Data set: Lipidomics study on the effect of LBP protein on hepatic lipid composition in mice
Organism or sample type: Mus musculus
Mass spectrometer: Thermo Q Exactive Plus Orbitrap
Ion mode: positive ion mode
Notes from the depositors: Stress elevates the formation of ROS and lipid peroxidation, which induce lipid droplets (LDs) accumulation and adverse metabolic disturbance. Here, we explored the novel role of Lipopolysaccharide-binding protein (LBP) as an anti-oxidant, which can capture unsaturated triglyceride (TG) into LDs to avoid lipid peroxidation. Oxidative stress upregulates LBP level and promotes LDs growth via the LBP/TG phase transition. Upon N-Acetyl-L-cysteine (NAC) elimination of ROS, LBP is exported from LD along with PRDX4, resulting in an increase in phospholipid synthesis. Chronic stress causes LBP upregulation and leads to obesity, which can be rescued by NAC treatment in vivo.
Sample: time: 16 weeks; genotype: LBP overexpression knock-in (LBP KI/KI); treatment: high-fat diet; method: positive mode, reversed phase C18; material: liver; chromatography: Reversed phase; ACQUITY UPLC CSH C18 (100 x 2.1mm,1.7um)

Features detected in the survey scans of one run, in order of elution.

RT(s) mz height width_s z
710 775.9411 3.4e5 7 2
710 1506.9095 3.4e5 7 1
712 799.6736 1.2e6 7 1
712 821.6553 2.5e5 7 1
712 831.6998 1.9e5 7 1
713 683.5056 8.6e5 7 1
713 840.6526 7.9e5 7 1
713 690.6079 3.9e5 6 1
713 903.8247 3.1e5 7 -
713 872.7754 2.3e5 7 -
713 877.7349 1.6e5 6 -
713 645.5497 1.5e5 6 -
713 895.7204 1.4e5 14 -
713 653.5165 1.4e5 6 -
713 930.8532 1.0e5 13 -
713 856.7494 8.8e4 43 -
713 627.5395 8.7e4 7 -
713 909.7910 8.1e4 39 -
713 858.7649 7.6e4 45 -
714 603.4998 9.3e5 7 1
714 598.5443 3.7e5 7 1
714 802.6370 3.6e5 8 1
714 619.4738 1.9e5 6 -
716 773.6579 2.3e6 7 1
716 795.6400 4.5e5 7 1
716 805.6836 2.1e5 6 1
716 804.5943 2.0e5 6 1
716 866.6686 1.7e5 7 -
716 863.6321 1.0e5 10 -
716 794.5706 8.7e4 20 -
717 780.5952 7.7e5 7 1
717 802.5769 2.1e5 6 1
717 596.6012 1.5e5 11 1
717 824.5591 1.1e5 6 -
719 629.5157 7.0e5 7 1
719 748.6261 3.8e5 8 1
719 645.4902 1.5e5 7 1
720 624.5604 4.7e5 8 1
721 301.1419 1.6e5 86 -
721 685.4400 8.9e4 47 -
723 565.5699 1.4e5 13 -
724 799.6734 3.5e5 7 1
724 774.6398 1.8e5 6 1
726 691.5313 1.9e6 7 1
726 686.5761 1.4e6 6 1
726 581.6375 6.5e5 6 1
726 567.6216 6.0e5 6 1
726 707.5053 5.6e5 7 1
726 538.5700 4.3e5 6 -
726 502.4985 3.9e5 6 1
726 539.5677 2.5e5 6 -
726 524.5544 2.5e5 6 -
726 714.6084 1.9e5 6 -
726 824.6577 1.9e5 7 1
726 1206.7993 1.3e5 13 1
726 1189.7732 9.0e4 11 1
726 331.1621 7.7e4 45 -
727 667.5314 8.6e5 12 1
727 743.5840 2.2e5 14 1
727 683.5054 2.0e5 11 -
727 1211.7536 1.3e5 10 1
727 430.9158 9.4e4 63 -
729 738.6287 1.7e5 14 1
729 782.6099 1.5e5 7 1
730 693.5467 1.3e6 7 1
730 520.5117 1.1e6 6 1
730 709.5208 3.9e5 7 1
730 542.4938 2.5e5 6 1
730 548.5066 9.7e4 6 -
730 655.5312 7.9e4 8 -
730 294.8798 7.5e4 43 -
730 350.8942 7.3e4 59 -
731 876.8056 1.9e6 6 1
731 874.7900 1.1e6 6 1
731 688.5916 9.9e5 7 1
731 785.2370 7.8e5 6 1
731 226.9527 4.7e5 65 -
731 848.7747 3.9e5 6 -
731 903.8240 3.5e5 6 -
731 900.8051 3.4e5 7 1
731 872.7740 3.2e5 6 1
731 898.7908 1.7e5 6 -
731 716.6238 1.6e5 6 -
731 356.9110 1.6e5 51 -
733 602.5519 1.4e5 6 -
733 424.8988 1.1e5 63 -
733 261.1325 8.5e4 40 -
733 366.8666 7.8e4 46 -
734 277.9115 9.2e4 61 -
734 278.8946 9.0e4 60 -
734 372.8836 8.5e4 60 -
737 480.5167 9.1e5 7 1
737 780.5953 3.5e5 7 1
737 730.5779 1.6e5 7 1
737 802.5769 1.4e5 5 -
737 216.9239 1.1e5 62 -
738 440.8715 8.3e4 58 -
740 874.7905 1.5e6 6 1
740 902.8218 7.7e5 6 1
740 904.8361 5.4e5 6 1
740 850.7898 4.9e5 6 1
740 848.7757 4.5e5 6 -
740 900.8060 4.4e5 6 1
740 872.7756 4.3e5 7 1
740 846.7586 1.6e5 4 -
740 930.8525 1.4e5 10 -
740 857.7606 1.2e5 61 -
740 295.9579 1.2e5 99 -
740 908.7820 9.1e4 28 -
740 884.7778 7.7e4 8 -
740 896.7240 7.4e4 42 -
741 802.6834 1.3e5 6 -
741 824.6625 1.2e5 6 -
741 362.9279 9.3e4 47 -
742 769.5994 1.0e6 11 1
742 790.6335 8.4e5 7 1
742 785.5726 2.7e5 12 1
742 805.6723 2.3e5 6 -
742 806.6694 1.9e5 6 -
742 366.2001 8.3e4 48 -
744 816.6513 1.2e6 12 1
744 607.4735 1.1e6 7 1
744 551.5061 8.5e5 8 1
744 764.6439 5.7e5 15 1
744 838.6339 2.1e5 12 1
744 792.6757 1.9e5 8 -
744 659.4855 1.8e5 6 -
744 893.6289 1.7e5 6 -
745 586.5435 2.0e6 7 1
745 903.6588 7.3e5 7 1
745 795.6143 4.6e5 8 1
745 851.6431 3.0e5 6 1
745 971.6469 2.9e5 6 1
745 203.4188 2.4e5 7 -
745 897.6404 2.0e5 6 -
745 913.6118 1.9e5 7 -
745 842.6685 1.5e5 16 -
745 219.1391 7.3e4 58 -
746 1186.0245 1.0e6 6 1
746 933.6382 1.8e5 6 -
746 894.6322 1.7e5 12 -
746 203.6697 1.3e5 6 -
748 690.6070 2.1e6 6 1
748 683.5043 1.6e6 7 1
748 1262.0557 7.4e5 6 1
748 1221.3513 6.1e5 6 1
748 747.4726 4.1e5 7 -
748 693.5456 3.6e5 6 -
748 675.4724 3.5e5 8 -
748 689.5904 3.0e5 4 -
748 688.5909 2.8e5 6 -
748 946.7227 2.6e5 6 -
748 732.5931 2.1e5 6 -
748 753.4897 2.0e5 7 -
748 259.1553 1.3e5 64 -
748 325.2388 1.2e5 163 -
748 241.1810 1.2e5 31 -
749 685.5025 1.9e6 8 1
749 877.6420 1.0e6 8 1
749 696.6532 7.7e5 7 1
749 679.4854 6.6e5 6 1
749 301.5454 4.7e5 11 -
749 654.6066 4.0e5 6 -
749 1229.0154 3.9e5 6 -
749 871.6239 3.2e5 8 -
749 819.6972 3.0e5 6 -
749 342.3100 2.8e5 13 -
749 929.6050 2.8e5 7 -
749 682.6376 2.5e5 6 -
749 613.1864 2.1e5 239 -
749 371.3174 2.0e5 91 -
749 236.1685 2.0e5 11 -
749 649.4532 1.9e5 7 -
749 939.6123 1.9e5 6 -
749 280.0978 1.7e5 11 -
749 424.3649 1.7e5 11 -
749 350.2557 1.6e5 12 -
749 432.2819 1.4e5 13 -
749 247.1700 1.4e5 7 -
749 331.2854 1.3e5 16 -
749 658.5149 1.1e5 9 -
749 228.2697 1.1e5 26 -
749 476.3087 1.0e5 19 -
749 520.3356 9.9e4 16 -
749 229.1086 8.2e4 242 -
751 887.5962 5.3e5 8 -
751 825.6274 5.3e5 7 1
751 907.6199 4.0e5 8 1
751 945.6295 3.6e5 8 1
751 737.4644 3.5e5 8 -
751 265.2535 2.3e5 9 -
751 880.8340 2.2e5 11 -
751 708.5136 1.8e5 12 -
751 702.4924 1.8e5 9 -
751 460.3656 1.7e5 18 -
751 452.3964 1.5e5 13 -
751 388.2557 1.5e5 29 -
751 898.7380 1.3e5 13 -
751 502.3772 1.2e5 20 -
751 255.1235 1.1e5 15 -
